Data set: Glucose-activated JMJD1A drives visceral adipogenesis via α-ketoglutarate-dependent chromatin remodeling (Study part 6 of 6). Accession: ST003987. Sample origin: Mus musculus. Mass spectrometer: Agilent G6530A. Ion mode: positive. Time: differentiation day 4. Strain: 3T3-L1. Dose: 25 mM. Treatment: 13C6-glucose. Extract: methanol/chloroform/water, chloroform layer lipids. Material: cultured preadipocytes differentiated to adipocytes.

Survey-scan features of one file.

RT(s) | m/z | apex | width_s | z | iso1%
162 | 387.278 | 2.6e2 | 5 | - | -
164 | 207.160 | 3.8e2 | 10 | - | -
164 | 111.090 | 2.6e2 | 7 | - | -
164 | 607.263 | 6.6e2 | 7 | 1 | 55
164 | 134.081 | 3.0e2 | 11 | - | -
166 | 237.179 | 3.7e2 | 11 | - | -
166 | 219.022 | 2.5e2 | 10 | - | -
166 | 183.089 | 3.2e2 | 9 | - | -
167 | 129.103 | 3.9e2 | 15 | - | -
169 | 280.160 | 3.9e2 | 19 | - | -
169 | 101.062 | 2.6e2 | 5 | - | -
170 | 219.175 | 3.6e2 | 15 | - | -
170 | 185.154 | 3.3e2 | 3 | - | -
171 | 372.256 | 5.7e2 | 40 | - | -
171 | 413.265 | 2.8e2 | 29 | - | -
171 | 280.164 | 2.7e2 | 5 | - | -
173 | 113.131 | 3.2e2 | 6 | - | -
174 | 401.290 | 4.1e2 | 33 | - | -
174 | 113.060 | 3.0e2 | 8 | - | -
174 | 124.092 | 3.0e2 | 8 | - | -
175 | 924.023 | 3.5e2 | 5 | - | -
176 | 101.106 | 5.3e2 | 11 | - | -
176 | 255.230 | 2.8e2 | 11 | - | -
177 | 125.070 | 2.7e2 | 15 | - | -
177 | 139.115 | 2.6e2 | 10 | - | -
177 | 222.112 | 2.6e2 | 7 | - | -
177 | 177.054 | 7.4e2 | 4 | - | -
177 | 311.311 | 2.7e2 | 23 | - | -
177 | 125.987 | 2.5e2 | 13 | - | -
178 | 122.096 | 3.4e2 | 5 | - | -
179 | 207.159 | 3.6e2 | 11 | - | -
179 | 123.051 | 3.5e2 | 9 | - | -
179 | 101.109 | 6.4e2 | 25 | - | -
179 | 269.214 | 4.0e2 | 16 | - | -
179 | 396.352 | 3.2e2 | 27 | - | -
180 | 119.089 | 5.9e2 | 52 | - | -
180 | 209.061 | 5.6e2 | 5 | - | -
180 | 155.107 | 2.8e2 | 11 | - | -
181 | 249.204 | 3.7e2 | 17 | - | -
181 | 365.361 | 4.1e2 | 19 | - | -
182 | 366.372 | 5.0e2 | 81 | 1 | 28
182 | 101.060 | 3.3e2 | 10 | - | -
182 | 139.115 | 2.6e2 | 10 | - | -
182 | 185.153 | 2.5e2 | 5 | - | -
185 | 172.147 | 5.2e2 | 5 | - | -
185 | 185.115 | 3.6e2 | 11 | - | -
185 | 158.154 | 6.4e2 | 25 | - | -
187 | 193.974 | 3.7e2 | 11 | - | -
187 | 119.087 | 5.6e2 | 12 | - | -
187 | 854.056 | 3.0e2 | 54 | - | -
187 | 436.339 | 2.9e2 | 15 | - | -
188 | 172.150 | 5.1e2 | 3 | - | -
188 | 253.184 | 2.7e2 | 7 | - | -
188 | 113.129 | 2.5e2 | 7 | - | -
189 | 111.087 | 2.9e2 | 5 | - | -
189 | 420.232 | 2.6e2 | 31 | - | -
190 | 406.216 | 2.5e2 | 31 | - | -
191 | 392.284 | 3.5e2 | 9 | - | -
191 | 133.085 | 3.3e2 | 4 | - | -
191 | 172.146 | 7.3e2 | 23 | - | -
192 | 207.163 | 4.4e2 | 13 | - | -
192 | 924.010 | 3.4e2 | 47 | - | -
193 | 100.112 | 5.8e2 | 15 | - | -
193 | 595.263 | 3.1e2 | 3 | - | -
194 | 365.359 | 4.7e2 | 34 | - | -
195 | 237.182 | 4.6e2 | 11 | - | -
195 | 392.288 | 2.9e2 | 18 | - | -
195 | 296.243 | 2.9e2 | 10 | - | -
195 | 125.097 | 2.5e2 | 17 | - | -
196 | 183.090 | 3.3e2 | 14 | - | -
196 | 393.339 | 3.1e2 | 4 | - | -
196 | 117.098 | 2.7e2 | 5 | - | -
197 | 155.108 | 2.7e2 | 11 | - | -
198 | 807.997 | 7.2e2 | 211 | - | -
198 | 130.051 | 2.7e2 | 7 | - | -
199 | 226.197 | 2.8e2 | 32 | - | -
199 | 117.094 | 2.6e2 | 11 | - | -
199 | 119.090 | 4.2e2 | 9 | - | -
200 | 255.231 | 3.2e2 | 15 | - | -
200 | 280.160 | 3.1e2 | 7 | - | -
201 | 387.273 | 3.8e2 | 19 | - | -
201 | 133.088 | 3.1e2 | 15 | - | -
201 | 123.048 | 2.7e2 | 6 | - | -
201 | 114.092 | 2.6e2 | 8 | - | -
202 | 312.327 | 5.2e2 | 11 | - | -
202 | 854.053 | 2.9e2 | 6 | - | -
203 | 122.094 | 3.0e2 | 7 | - | -
203 | 123.953 | 2.7e2 | 5 | - | -
203 | 187.129 | 3.8e2 | 37 | - | -
203 | 109.102 | 3.6e2 | 9 | - | -
203 | 329.003 | 3.3e2 | 9 | - | -
203 | 436.338 | 2.8e2 | 11 | - | -
204 | 219.176 | 3.2e2 | 15 | - | -
204 | 401.290 | 3.1e2 | 31 | - | -
205 | 237.181 | 4.3e2 | 26 | - | -
205 | 255.228 | 2.8e2 | 4 | - | -
205 | 266.229 | 2.6e2 | 5 | - | -
205 | 387.277 | 3.5e2 | 8 | - | -
205 | 123.053 | 2.7e2 | 8 | - | -
205 | 235.167 | 2.6e2 | 19 | - | -
207 | 225.132 | 4.7e2 | 27 | - | -
207 | 173.152 | 3.7e2 | 7 | - | -
207 | 115.113 | 2.9e2 | 7 | - | -
207 | 280.164 | 2.6e2 | 13 | - | -
208 | 101.061 | 2.7e2 | 9 | - | -
209 | 387.273 | 5.0e2 | 29 | - | -
209 | 269.215 | 4.5e2 | 17 | - | -
209 | 362.336 | 2.9e2 | 3 | - | -
209 | 413.265 | 2.6e2 | 31 | - | -
210 | 223.064 | 5.2e2 | 9 | - | -
210 | 205.067 | 2.9e2 | 11 | - | -
211 | 101.108 | 5.4e2 | 46 | - | -
211 | 134.080 | 3.0e2 | 28 | - | -
211 | 207.160 | 3.4e2 | 10 | - | -
213 | 122.096 | 3.0e2 | 7 | - | -
215 | 407.301 | 3.4e2 | 4 | - | -
215 | 693.987 | 2.7e2 | 3 | - | -
215 | 329.003 | 6.8e2 | 10 | 1 | 15
215 | 183.090 | 3.6e2 | 20 | - | -
215 | 387.276 | 3.0e2 | 5 | - | -
216 | 327.009 | 6.0e2 | 11 | - | -
217 | 639.290 | 4.2e2 | 3 | - | -
217 | 122.094 | 2.6e2 | 3 | - | -
217 | 261.148 | 2.9e2 | 16 | - | -
218 | 396.351 | 3.8e2 | 35 | - | -
218 | 280.160 | 3.3e2 | 9 | - | -
218 | 249.168 | 2.9e2 | 13 | - | -
218 | 253.183 | 2.5e2 | 8 | - | -
219 | 219.178 | 3.6e2 | 6 | - | -
220 | 296.241 | 3.7e2 | 25 | - | -
221 | 252.187 | 8.8e2 | 57 | - | -
221 | 420.232 | 2.6e2 | 13 | - | -
221 | 130.086 | 2.5e2 | 7 | - | -
223 | 414.296 | 4.9e2 | 5 | - | -
223 | 163.135 | 4.2e2 | 10 | - | -
223 | 280.159 | 3.2e2 | 3 | - | -
224 | 269.215 | 4.7e2 | 16 | - | -
224 | 199.171 | 3.0e2 | 56 | - | -
224 | 205.144 | 2.7e2 | 10 | - | -
224 | 296.238 | 2.5e2 | 4 | - | -
224 | 123.053 | 2.5e2 | 8 | - | -
225 | 406.218 | 2.7e2 | 33 | - | -
225 | 172.148 | 6.6e2 | 16 | - | -
225 | 109.074 | 2.8e2 | 19 | - | -
226 | 148.095 | 2.5e2 | 8 | - | -
227 | 237.183 | 4.0e2 | 11 | - | -
227 | 219.174 | 3.3e2 | 7 | - | -
227 | 225.089 | 2.9e2 | 14 | - | -
227 | 129.054 | 2.8e2 | 5 | - | -
227 | 123.048 | 2.6e2 | 7 | - | -
228 | 149.061 | 4.4e2 | 4 | - | -
229 | 249.207 | 3.6e2 | 7 | - | -
229 | 134.078 | 3.3e2 | 8 | - | -
231 | 119.088 | 5.2e2 | 29 | - | -
231 | 227.200 | 4.7e2 | 24 | - | -
231 | 315.119 | 2.7e2 | 10 | - | -
233 | 607.264 | 1.2e3 | 7 | - | -
233 | 726.360 | 2.9e2 | 4 | - | -
233 | 219.178 | 4.4e2 | 5 | - | -
234 | 187.130 | 4.2e2 | 22 | - | -
234 | 296.244 | 3.5e2 | 10 | - | -
235 | 149.061 | 6.1e2 | 14 | - | -
235 | 608.268 | 6.2e2 | 8 | - | -
235 | 114.093 | 2.5e2 | 5 | - | -
236 | 172.146 | 6.0e2 | 19 | - | -
236 | 269.214 | 5.0e2 | 8 | - | -
237 | 183.090 | 3.6e2 | 7 | - | -
237 | 406.215 | 2.8e2 | 17 | - | -
238 | 255.231 | 3.0e2 | 9 | - | -
238 | 329.004 | 2.6e2 | 12 | - | -
238 | 392.286 | 3.8e2 | 21 | - | -
239 | 854.060 | 2.8e2 | 48 | - | -
241 | 280.165 | 3.2e2 | 10 | - | -
241 | 223.061 | 3.0e2 | 16 | - | -
241 | 296.244 | 2.9e2 | 3 | - | -
242 | 111.045 | 2.8e2 | 13 | - | -
242 | 193.972 | 2.8e2 | 8 | - | -
242 | 219.175 | 2.7e2 | 11 | - | -
243 | 130.085 | 4.1e2 | 7 | - | -
243 | 219.179 | 3.5e2 | 9 | - | -
243 | 107.070 | 2.9e2 | 11 | - | -
244 | 111.088 | 3.7e2 | 9 | - | -
244 | 148.096 | 2.6e2 | 13 | - | -
244 | 401.290 | 3.0e2 | 32 | - | -
245 | 249.201 | 2.6e2 | 15 | - | -
246 | 296.240 | 3.5e2 | 9 | - | -
246 | 185.116 | 3.0e2 | 23 | - | -
246 | 175.161 | 2.7e2 | 3 | - | -
246 | 433.235 | 3.7e2 | 7 | - | -
246 | 111.117 | 3.1e2 | 7 | - | -
247 | 119.087 | 8.4e2 | 12 | - | -
247 | 237.182 | 4.5e2 | 23 | - | -
247 | 255.231 | 2.5e2 | 4 | - | -
248 | 269.215 | 4.7e2 | 5 | - | -
248 | 366.369 | 4.2e2 | 8 | - | -
248 | 460.268 | 3.4e2 | 5 | - | -
248 | 109.099 | 3.0e2 | 9 | - | -
250 | 269.212 | 3.7e2 | 5 | - | -
250 | 413.264 | 2.6e2 | 23 | - | -
251 | 130.089 | 3.6e2 | 5 | - | -
